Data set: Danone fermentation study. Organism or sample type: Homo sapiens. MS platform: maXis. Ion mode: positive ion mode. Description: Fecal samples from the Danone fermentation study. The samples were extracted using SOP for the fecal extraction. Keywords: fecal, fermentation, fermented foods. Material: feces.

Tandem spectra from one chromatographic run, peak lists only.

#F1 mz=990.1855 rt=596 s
mz,intensity
175.134,4
302.203,4
337.097,4
958.457,3
960.136,5
960.659,3
979.691,3
986.207,9
986.684,6
987.204,17
987.715,11
988.207,13
988.681,37
990.187,100

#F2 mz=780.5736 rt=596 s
mz,intensity
117.091,74
409.268,52
438.286,51
447.292,56
467.308,82
467.809,43
496.329,70
496.828,47
525.352,100
554.374,42
554.870,52
563.377,50
621.421,44
737.504,47

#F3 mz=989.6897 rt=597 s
mz,intensity
87.045,5
175.134,4
244.166,2
371.241,3
447.293,3
563.389,3
622.422,3
911.627,3
966.163,3
986.181,6
986.695,7
987.214,9
987.716,15
989.685,100

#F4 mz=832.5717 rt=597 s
mz,intensity
87.046,9
175.134,8
233.172,8
363.916,7
393.757,9
783.544,11
783.867,20
784.194,8
829.577,19
829.639,50
830.560,11
830.639,42
830.926,24
832.576,100

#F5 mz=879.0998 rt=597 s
mz,intensity
387.236,9
822.224,10
855.582,13
856.081,10
874.668,9
875.625,9
875.677,17
876.127,17
876.267,19
876.383,8
876.610,30
876.939,12
877.122,24
879.098,100

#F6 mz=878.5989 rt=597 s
mz,intensity
99.085,10
101.073,13
157.116,9
783.862,8
856.099,21
874.600,8
874.679,10
875.611,8
875.668,13
876.123,24
876.258,11
876.617,38
876.937,14
878.600,100

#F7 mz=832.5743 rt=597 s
mz,intensity
87.045,10
337.109,15
554.375,10
737.512,8
783.525,9
783.875,34
784.194,7
828.560,8
828.623,9
829.640,53
830.633,25
830.920,11
830.976,7
832.573,100

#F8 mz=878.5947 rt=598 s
mz,intensity
117.092,12
337.105,10
783.879,6
855.587,8
856.096,7
856.607,6
874.663,7
875.540,6
875.633,8
876.027,8
876.115,38
876.622,43
876.971,6
878.597,100

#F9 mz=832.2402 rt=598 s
mz,intensity
81.069,8
87.043,8
99.079,12
157.124,13
337.110,9
737.499,10
783.541,10
783.884,23
784.207,22
828.577,19
829.550,10
829.627,43
830.639,43
832.240,100

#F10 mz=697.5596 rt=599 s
mz,intensity
87.044,9
365.136,4
401.232,7
409.762,5
413.271,5
496.325,6
554.378,6
563.385,5
695.230,9
695.484,11
695.567,10
695.741,9
695.965,12
697.558,100

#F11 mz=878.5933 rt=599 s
mz,intensity
337.106,15
365.146,6
826.574,5
855.592,13
856.101,9
857.089,5
874.129,6
874.610,14
875.586,6
875.636,6
876.120,17
876.610,28
876.683,6
878.593,100

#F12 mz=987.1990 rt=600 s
mz,intensity
87.044,55
99.081,20
117.089,33
233.169,17
447.292,20
563.374,17
621.417,25
795.557,16
796.551,17
911.637,18
965.662,20
966.169,28
984.728,17
987.194,100

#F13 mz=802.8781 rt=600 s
mz,intensity
87.043,13
783.547,25
783.872,38
784.212,16
784.550,10
798.556,21
798.878,26
799.222,25
799.561,21
799.622,12
800.553,32
800.885,21
801.237,18
802.882,100

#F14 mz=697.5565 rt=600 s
mz,intensity
87.044,10
193.124,4
233.171,5
267.189,4
677.957,4
680.613,4
694.466,6
694.981,18
695.232,18
695.482,13
695.514,15
695.586,5
695.973,7
697.560,100

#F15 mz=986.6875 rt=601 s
mz,intensity
87.044,39
117.090,11
175.131,10
200.131,9
621.418,9
679.458,13
737.497,10
965.663,12
966.171,20
966.668,10
983.704,19
984.206,11
984.712,20
986.689,100

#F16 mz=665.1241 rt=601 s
mz,intensity
81.031,56
87.045,96
117.091,79
175.135,92
215.150,77
233.173,69
247.834,89
267.181,93
273.186,81
325.224,65
438.299,58
447.295,100
563.379,72
663.465,85

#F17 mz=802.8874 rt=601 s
mz,intensity
81.033,9
783.533,15
783.883,20
784.215,15
798.548,11
798.897,25
799.233,11
799.532,14
799.590,11
799.641,11
800.554,24
800.881,23
801.225,20
802.886,100

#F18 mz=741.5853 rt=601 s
mz,intensity
87.045,3
162.108,3
256.236,3
337.114,3
411.362,4
457.288,3
737.564,4
737.641,5
737.876,3
738.481,3
738.542,3
738.609,4
739.574,20
741.585,100

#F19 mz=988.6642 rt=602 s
mz,intensity
87.045,9
117.092,4
389.254,3
505.339,3
621.423,5
737.512,4
853.585,4
965.659,5
966.155,17
966.667,5
969.673,4
986.192,25
986.690,29
988.665,100

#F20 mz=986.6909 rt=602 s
mz,intensity
87.046,43
203.129,17
447.295,15
563.377,23
621.423,24
679.463,23
737.498,30
738.508,14
795.540,26
965.654,25
966.163,48
966.655,22
984.737,15
986.690,100

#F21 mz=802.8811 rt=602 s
mz,intensity
87.044,9
783.537,17
783.875,35
784.188,19
784.541,10
798.885,27
799.219,17
799.565,18
799.631,14
800.036,11
800.553,24
800.894,33
801.227,21
802.876,100

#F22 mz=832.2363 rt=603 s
mz,intensity
175.133,10
243.151,6
337.108,10
496.338,7
540.359,8
783.534,25
783.872,17
828.242,6
829.517,7
829.613,17
829.939,6
830.586,33
830.660,8
832.242,100

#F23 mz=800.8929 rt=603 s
mz,intensity
87.044,48
203.126,23
337.108,26
667.454,22
783.544,25
783.895,31
784.228,22
797.629,38
798.214,100
798.545,78
798.647,20
798.891,97
799.208,82
800.889,75

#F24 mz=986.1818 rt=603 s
mz,intensity
87.044,42
117.093,11
175.133,10
203.128,11
389.249,13
447.296,10
505.346,10
965.659,24
966.163,34
966.662,11
967.165,9
983.712,17
984.205,21
986.182,100

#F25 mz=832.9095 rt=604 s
mz,intensity
215.143,10
267.176,8
709.459,8
737.503,8
783.541,26
783.867,15
784.209,16
829.638,23
830.077,10
830.300,14
830.591,37
830.918,43
831.252,25
832.905,100

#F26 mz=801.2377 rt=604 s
mz,intensity
81.032,17
87.045,19
337.109,17
563.382,19
783.547,51
783.878,43
784.200,35
797.596,38
798.216,64
798.552,78
798.890,69
799.221,37
799.557,67
801.229,100

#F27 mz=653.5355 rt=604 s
mz,intensity
337.105,100
338.111,24
653.536,21

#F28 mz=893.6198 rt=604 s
mz,intensity
87.043,6
157.121,11
263.037,6
337.107,7
559.085,7
723.544,7
783.534,9
784.531,7
862.824,6
891.136,19
891.599,7
891.651,12
892.085,6
893.626,100

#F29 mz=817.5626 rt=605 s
mz,intensity
115.077,16
117.092,9
337.096,9
447.299,10
460.813,10
737.506,8
813.583,10
814.563,37
814.669,9
815.050,45
815.556,59
815.933,10
816.060,16
817.558,100

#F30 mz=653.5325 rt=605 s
mz,intensity
337.105,100
338.109,23
653.532,20

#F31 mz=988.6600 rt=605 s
mz,intensity
87.045,12
447.296,4
563.384,5
679.458,5
737.504,4
795.546,5
853.597,5
965.648,12
966.156,8
966.659,7
967.180,4
986.183,12
986.687,17
988.662,100

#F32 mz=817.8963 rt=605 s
mz,intensity
117.093,6
175.135,8
337.108,8
494.669,6
496.326,8
563.375,6
814.538,40
814.579,20
815.045,41
815.553,40
815.903,11
816.062,19
816.250,19
817.893,100

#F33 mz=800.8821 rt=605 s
mz,intensity
87.044,16
99.080,16
175.129,15
229.143,16
337.106,16
603.405,17
783.864,27
795.558,18
797.614,22
798.550,46
798.888,35
799.133,19
799.233,18
800.890,100

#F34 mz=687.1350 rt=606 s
mz,intensity
117.092,22
325.220,9
337.101,11
375.247,9
385.237,10
447.282,9
601.402,9
643.443,13
667.461,17
667.786,21
684.446,9
685.146,15
685.438,100
687.145,56

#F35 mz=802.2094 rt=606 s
mz,intensity
87.045,28
175.136,13
783.557,26
783.875,26
784.214,14
784.550,13
796.552,11
798.553,20
798.880,28
799.558,14
799.625,30
800.553,47
800.614,15
802.205,100

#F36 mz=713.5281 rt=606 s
mz,intensity
337.111,10
401.229,96
402.231,28
668.804,9
671.420,9
697.651,10
709.736,15
709.969,13
710.728,11
710.811,21
711.140,16
711.498,19
711.576,19
713.532,100

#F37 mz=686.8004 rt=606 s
mz,intensity
97.065,14
101.096,10
117.090,8
186.128,15
267.178,9
290.196,9
667.455,12
668.463,9
683.462,9
683.567,9
683.947,14
684.805,13
685.140,9
686.800,100

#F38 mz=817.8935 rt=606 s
mz,intensity
99.079,9
117.094,12
157.122,13
175.134,10
389.252,8
634.930,7
692.470,8
814.545,59
815.050,47
815.552,57
815.902,11
816.062,35
816.255,33
817.900,100

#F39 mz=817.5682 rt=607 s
mz,intensity
217.083,8
496.327,15
505.348,8
547.364,9
813.559,10
813.649,10
814.234,9
814.568,62
814.638,8
815.062,40
815.551,81
815.924,19
816.038,20
817.566,100

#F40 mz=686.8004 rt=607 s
mz,intensity
99.081,11
115.075,9
117.091,9
206.138,8
255.213,7
380.243,8
438.286,10
474.874,8
487.318,8
513.396,9
667.801,10
683.420,8
684.448,7
686.803,100

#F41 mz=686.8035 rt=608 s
mz,intensity
87.044,5
117.095,5
175.131,5
233.173,9
363.919,5
389.250,5
429.278,6
545.355,5
554.887,5
683.452,7
684.466,9
684.977,5
685.128,5
686.805,100

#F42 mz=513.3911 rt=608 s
mz,intensity
141.825,14
142.939,12
147.041,100
165.048,13
172.077,15
254.250,15
285.157,15
333.145,13
347.035,13
389.337,14
469.316,20
510.581,14
511.313,34
511.386,23

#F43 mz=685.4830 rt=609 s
mz,intensity
81.030,100
117.092,77
157.116,37
175.131,44
200.120,48
215.148,55
304.232,39
305.867,38
306.206,41
389.247,46
683.414,32
683.457,42
683.563,53
683.954,36

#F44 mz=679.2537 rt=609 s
mz,intensity
337.105,47
338.108,12
365.137,100
366.140,22
367.140,4
677.405,13
677.716,9

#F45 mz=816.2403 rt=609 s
mz,intensity
87.043,22
117.090,15
337.106,15
431.274,17
460.306,14
489.321,24
518.352,15
621.406,15
812.568,21
813.536,19
813.584,21
813.634,17
814.542,100
814.643,25

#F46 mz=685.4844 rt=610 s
mz,intensity
81.031,66
87.043,48
117.091,52
175.131,100
244.162,70
248.158,40
306.209,45
325.219,43
402.262,40
447.298,44
621.415,45
679.471,68
683.477,70
683.530,56

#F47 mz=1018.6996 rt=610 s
mz,intensity
87.043,12
117.085,4
186.118,3
337.108,6
631.402,3
679.452,4
995.184,4
996.177,6
1015.217,7
1015.381,7
1015.702,20
1016.219,22
1016.734,8
1018.705,100

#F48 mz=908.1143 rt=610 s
mz,intensity
101.095,7
117.088,7
283.261,8
337.108,10
487.303,8
738.568,8
872.534,7
884.603,9
885.128,13
905.135,12
905.639,16
905.718,9
906.135,13
908.119,100

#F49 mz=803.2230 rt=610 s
mz,intensity
87.043,4
117.094,4
200.123,4
325.212,4
554.379,4
795.537,5
799.624,8
799.911,5
800.553,11
800.627,5
800.886,9
801.229,17
801.573,21
803.217,100

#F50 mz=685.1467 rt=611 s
mz,intensity
87.046,87
175.132,67
186.127,53
200.123,58
215.145,60
229.140,41
233.177,75
247.828,41
325.217,100
331.209,48
338.108,46
380.234,39
447.300,41
683.489,39

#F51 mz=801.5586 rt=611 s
mz,intensity
87.042,13
99.078,17
117.089,25
175.131,17
262.258,13
313.199,13
429.281,12
563.371,15
679.455,12
795.549,21
797.580,13
798.880,19
799.625,100
801.565,65

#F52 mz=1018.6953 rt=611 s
mz,intensity
87.044,6
241.105,4
315.671,4
563.375,4
679.460,4
930.661,4
994.670,4
996.167,4
997.666,4
1015.200,12
1015.712,16
1016.233,15
1016.716,13
1018.694,100

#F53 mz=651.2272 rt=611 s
mz,intensity
337.104,100
338.105,23
339.111,7
648.443,4

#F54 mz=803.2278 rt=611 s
mz,intensity
87.043,6
99.082,4
117.090,7
175.134,3
783.540,3
783.876,5
795.540,3
799.625,8
800.556,19
800.635,8
800.880,11
801.240,19
801.564,18
803.223,100

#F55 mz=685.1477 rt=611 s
mz,intensity
81.030,90
87.043,56
115.077,52
117.091,100
157.122,71
233.176,92
247.831,76
248.164,62
331.220,61
365.140,49
438.288,74
447.303,64
679.464,59
683.536,56

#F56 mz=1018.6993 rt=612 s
mz,intensity
87.043,7
200.121,2
680.468,3
994.671,4
995.182,4
995.674,5
1015.208,9
1015.290,3
1015.353,4
1015.712,13
1016.216,13
1016.600,3
1016.725,16
1018.701,100

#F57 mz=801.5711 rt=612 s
mz,intensity
87.044,30
175.130,27
496.336,28
525.352,35
563.378,31
612.421,30
621.413,32
737.508,30
783.874,26
795.544,30
797.603,30
799.566,37
799.634,74
801.572,100

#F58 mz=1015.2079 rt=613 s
mz,intensity
87.045,93
117.091,17
261.170,32
447.293,20
563.362,19
911.631,18
994.688,68
995.162,35
995.672,49
996.196,18
1011.670,19
1012.729,30
1013.224,49
1015.209,100

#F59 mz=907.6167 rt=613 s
mz,intensity
157.119,6
233.176,5
702.505,5
881.257,5
884.612,6
885.113,12
892.593,5
903.117,7
903.636,12
904.634,16
904.722,5
905.130,10
905.653,26
907.618,100

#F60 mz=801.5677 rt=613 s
mz,intensity
87.043,21
447.296,16
496.331,22
554.373,13
737.497,18
738.505,13
783.533,13
795.553,20
795.894,12
798.903,16
799.226,16
799.576,30
799.634,50
801.571,100

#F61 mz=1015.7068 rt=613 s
mz,intensity
87.045,43
117.091,18
505.334,14
679.459,18
911.612,19
966.168,15
994.674,41
995.190,73
995.673,17
995.692,20
996.186,15
1012.744,20
1013.754,21
1015.704,100

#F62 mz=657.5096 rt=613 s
mz,intensity
158.959,12
215.265,13
317.171,100
318.174,19
409.776,13
654.436,17
654.526,46
654.928,12
655.440,23
655.476,17
655.544,30
655.654,13
655.703,16
657.507,60

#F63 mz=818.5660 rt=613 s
mz,intensity
117.090,18
337.109,13
447.290,15
621.410,9
810.911,10
814.542,28
815.039,42
815.547,49
815.906,50
816.062,25
816.246,40
816.577,31
816.909,24
818.569,100

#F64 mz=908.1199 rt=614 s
mz,intensity
81.030,14
419.253,12
687.481,11
737.500,16
884.607,25
885.114,12
903.620,14
904.125,11
904.618,17
904.726,12
905.128,15
905.642,23
906.154,19
908.131,100

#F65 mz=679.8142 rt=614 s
mz,intensity
117.091,7
175.132,7
337.103,51
338.114,8
365.135,100
366.139,23
439.206,7
495.263,9
551.331,9
607.385,7
663.454,17
677.404,30
677.715,6
677.950,7

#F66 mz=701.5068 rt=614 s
mz,intensity
81.033,11
87.043,12
215.143,12
307.263,12
337.102,20
365.136,33
419.256,38
420.260,22
698.444,57
698.551,23
698.947,71
699.473,67
699.965,42
701.508,100

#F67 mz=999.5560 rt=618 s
mz,intensity
337.105,100
338.109,21
685.438,18
686.443,8

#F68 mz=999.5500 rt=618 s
mz,intensity
337.105,100
338.108,16
685.438,17
686.436,7

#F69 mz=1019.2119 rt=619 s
mz,intensity
87.043,5
447.326,2
505.339,3
853.589,4
994.698,4
995.168,3
995.672,3
1015.201,7
1015.706,13
1016.226,11
1016.722,11
1017.235,7
1017.683,58
1019.208,100

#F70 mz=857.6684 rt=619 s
mz,intensity
196.175,4
283.264,8
284.262,5
374.751,4
686.440,4
802.895,18
803.222,18
803.564,20
804.203,6
853.619,5
854.658,6
854.710,8
855.565,4
857.667,100

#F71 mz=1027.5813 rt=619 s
mz,intensity
365.137,100
366.140,31
685.437,11
686.432,4
1025.662,8

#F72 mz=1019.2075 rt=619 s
mz,intensity
87.044,5
117.092,3
203.130,3
795.535,3
854.589,3
995.165,2
1015.193,5
1015.711,11
1015.779,3
1016.228,11
1016.732,15
1017.239,9
1017.683,40
1019.206,100

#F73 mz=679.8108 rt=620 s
mz,intensity
87.044,10
337.102,46
338.107,11
365.135,100
366.138,21
439.199,8
495.261,23
496.270,9
551.326,19
607.393,13
663.453,30
664.456,13
677.405,20
677.706,7

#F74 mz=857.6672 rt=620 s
mz,intensity
283.262,5
802.891,13
803.225,17
803.553,10
803.887,9
804.557,3
853.527,3
853.615,4
853.710,5
854.620,4
855.596,5
855.645,7
855.730,3
857.668,100

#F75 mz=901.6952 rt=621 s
mz,intensity
87.046,5
216.935,4
283.258,6
284.266,11
337.107,8
585.487,4
897.278,4
897.951,5
898.698,4
898.936,4
899.140,5
899.615,10
900.160,5
901.693,100

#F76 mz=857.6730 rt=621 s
mz,intensity
99.079,4
283.258,4
284.270,8
525.367,3
802.886,13
803.220,16
803.430,3
803.555,16
803.886,9
853.619,3
853.712,4
854.720,4
855.609,5
857.667,100

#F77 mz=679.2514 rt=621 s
mz,intensity
117.091,6
337.104,42
338.111,12
365.136,100
366.137,21
438.286,5
439.205,5
447.301,5
495.262,8
496.266,7
551.331,6
607.394,5
663.452,11
677.410,19

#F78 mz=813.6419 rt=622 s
mz,intensity
87.043,6
117.091,6
175.127,5
273.173,6
283.267,7
325.215,6
460.298,8
525.862,6
554.377,6
809.682,6
811.589,7
811.602,8
812.059,10
813.640,100

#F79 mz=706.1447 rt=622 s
mz,intensity
87.044,7
175.136,4
266.841,4
365.136,100
366.142,15
447.304,5
686.804,11
702.838,4
703.820,6
704.150,6
704.268,7
704.472,12
706.147,31

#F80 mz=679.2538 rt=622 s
mz,intensity
305.868,4
337.104,43
338.106,6
365.135,100
366.137,18
367.140,4
439.202,5
495.263,10
551.328,5
663.453,7
677.413,18
677.706,6

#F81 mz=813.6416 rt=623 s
mz,intensity
153.138,3
325.225,5
460.281,7
489.333,4
547.869,4
554.384,4
742.539,20
743.537,10
810.534,9
811.527,4
811.602,5
811.654,5
812.059,4
813.642,100

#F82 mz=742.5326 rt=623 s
mz,intensity
337.091,4
460.280,49
461.279,15
462.282,4
607.452,4
686.795,4
687.158,5
687.460,5
739.488,4
739.557,11
740.157,4
740.500,4
740.575,6
742.535,100

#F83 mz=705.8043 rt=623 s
mz,intensity
87.041,6
117.092,4
365.136,100
366.142,9
419.249,5
686.813,6
687.133,6
702.497,5
702.539,7
702.975,4
703.485,5
703.524,10
704.157,7
705.807,19

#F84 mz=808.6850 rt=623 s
mz,intensity
117.092,19
283.263,100
284.265,20
431.285,16
447.294,20
460.283,55
687.143,15
742.540,95
743.539,22
804.230,24
804.560,49
805.534,49
806.547,19
808.694,66

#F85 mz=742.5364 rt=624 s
mz,intensity
101.071,3
460.280,35
461.284,7
462.279,2
686.788,3
687.143,7
738.844,3
739.008,3
739.171,3
739.495,3
739.556,7
739.828,4
740.578,6
742.536,100

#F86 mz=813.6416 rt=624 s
mz,intensity
87.044,6
284.265,4
460.282,9
547.864,4
554.376,4
742.531,19
743.546,7
795.549,4
810.529,6
810.902,4
811.528,4
811.631,8
812.061,5
813.642,100

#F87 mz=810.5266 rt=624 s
mz,intensity
117.091,17
283.262,100
284.268,22
460.278,35
461.279,11
742.538,79
743.536,37
807.048,13
807.557,19
807.879,15
808.220,25
808.550,19
808.683,57
810.525,20

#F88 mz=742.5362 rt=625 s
mz,intensity
87.043,4
252.133,3
460.281,37
461.280,12
607.458,2
687.128,4
687.485,3
738.583,2
739.179,4
739.518,5
739.575,4
739.845,4
740.569,5
742.537,100

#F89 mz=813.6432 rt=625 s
mz,intensity
99.080,3
117.090,4
175.132,3
284.269,3
431.284,3
460.279,9
461.284,3
489.317,4
742.534,15
743.532,6
810.524,7
811.520,4
811.626,5
813.643,100

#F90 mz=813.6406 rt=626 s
mz,intensity
87.045,3
247.833,3
283.259,3
438.297,3
460.280,4
467.316,3
742.536,9
743.532,5
809.687,6
810.509,3
811.535,4
811.624,3
812.056,5
813.640,100

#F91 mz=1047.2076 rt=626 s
mz,intensity
81.030,6
87.045,16
258.161,3
385.244,4
387.174,3
419.250,3
679.457,3
911.648,4
1024.210,8
1042.747,4
1044.221,17
1044.734,22
1045.241,24
1047.201,100
